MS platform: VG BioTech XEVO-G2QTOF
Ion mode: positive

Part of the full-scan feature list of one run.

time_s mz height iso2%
209 123.080 1.0e3 -
209 119.084 8.2e2 -
209 388.143 6.3e2 -
209 427.164 5.6e2 -
210 595.170 7.5e2 -
210 339.103 5.3e2 -
211 459.207 1.7e3 -
211 668.229 6.0e2 -
211 422.109 5.3e2 -
211 233.085 5.0e2 -
212 197.117 2.7e3 -
212 147.044 1.4e3 -
212 216.123 8.7e2 -
213 235.180 3.5e4 1
213 359.169 1.3e3 -
214 181.085 5.6e2 -
214 163.038 3.2e3 -
214 337.091 9.9e2 -
214 175.148 7.9e2 -
217 205.085 7.7e2 -
217 155.105 7.1e2 -
217 401.162 1.5e3 -
217 265.106 1.0e3 -
217 401.145 6.2e2 -
217 606.272 5.9e2 -
218 158.961 6.7e2 -
219 195.103 7.2e2 -
219 666.221 8.0e3 10
220 207.066 7.7e2 -
220 163.040 6.1e2 -
220 637.254 5.9e2 -
220 181.085 1.0e3 -
220 648.214 9.2e2 -
221 624.284 1.0e3 -
221 477.223 1.0e3 -
221 369.119 9.2e2 -
222 664.206 6.0e3 -
222 177.054 2.1e3 -
222 625.158 6.1e2 -
222 624.281 8.4e2 -
222 455.128 7.5e2 -
222 434.200 5.8e2 -
222 694.215 5.8e2 -
223 219.149 3.1e3 -
223 207.138 1.6e3 -
223 425.154 1.2e3 -
223 189.127 9.0e2 -
223 387.199 7.8e2 -
224 795.262 1.2e3 -
224 795.289 7.1e2 -
226 611.164 1.7e3 -
226 630.207 6.5e2 -
227 433.147 3.2e3 -
227 412.219 2.5e3 -
227 636.250 1.6e3 -
227 618.241 7.3e2 -
227 295.097 1.2e3 -
227 179.070 1.1e3 -
228 147.044 1.8e3 -
228 181.085 7.5e2 -
229 224.164 3.1e4 -
229 197.117 1.7e3 -
229 225.152 5.9e2 -
229 794.257 5.8e2 -
230 209.154 2.5e3 -
230 371.207 1.9e3 -
230 793.243 9.0e2 -
230 1043.405 5.5e2 -
231 630.202 2.7e3 25
231 225.149 2.0e3 -
234 648.212 2.9e5 13
234 1034.406 3.2e3 -
235 651.199 1.1e3 -
236 1180.459 2.2e3 28
236 624.285 2.1e3 -
236 1181.484 6.5e2 -
237 191.143 5.8e3 -
237 314.138 3.8e3 -
237 133.101 2.7e3 -
237 137.096 8.5e2 -
237 476.186 6.8e2 -
239 344.150 5.0e3 4
239 651.232 2.6e3 -
239 835.282 1.5e3 -
239 632.221 8.9e2 -
239 252.086 5.5e2 -
242 581.151 2.4e3 -
242 652.241 1.9e3 -
243 777.255 7.7e4 16
243 664.208 1.4e3 -
245 303.051 1.1e4 -
245 465.104 7.4e3 -
245 195.138 6.1e3 -
245 223.133 5.4e3 -
245 177.128 3.0e3 -
245 608.291 8.7e2 -
245 588.263 8.2e2 -
245 181.086 5.8e2 -
245 182.191 5.6e2 -
246 606.276 1.7e4 -
